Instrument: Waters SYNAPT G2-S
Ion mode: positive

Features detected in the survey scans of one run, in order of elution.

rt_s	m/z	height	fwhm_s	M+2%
174	235.168	2.3e2	40	-
178	291.865	2.0e2	44	-
178	125.973	1.8e2	28	-
182	106.992	2.5e2	44	-
186	365.107	3.2e2	48	-
186	301.141	2.6e2	92	-
186	670.168	2.1e2	41	-
186	159.967	1.7e2	31	-
190	777.201	3.0e2	36	-
190	308.869	2.4e2	51	-
194	776.997	3.9e2	31	-
194	154.967	3.4e2	79	-
194	261.109	3.4e2	81	-
194	124.087	3.1e2	144	-
194	242.885	2.3e2	28	-
194	135.044	1.4e2	25	-
199	777.397	3.3e2	48	-
202	282.904	2.7e2	28	-
206	280.096	3.7e2	64	-
206	179.917	3.1e2	71	-
206	360.974	2.6e2	88	-
206	121.958	1.4e2	40	-
210	101.958	2.5e2	53	-
214	119.089	3.4e2	76	-
214	113.940	2.5e2	64	-
214	280.871	1.8e2	49	-
219	309.166	2.6e2	20	-
219	122.964	2.6e2	48	-
219	107.960	1.8e2	20	-
222	138.972	3.4e2	16	-
222	173.930	2.1e2	28	-
222	116.962	2.1e2	81	-
227	215.979	3.5e2	20	-
227	172.977	2.8e2	107	-
227	159.967	2.1e2	61	-
227	201.073	2.0e2	36	-
230	115.979	4.0e2	168	-
230	219.054	3.2e2	53	-
230	714.532	2.8e2	33	-
230	193.916	1.9e2	28	-
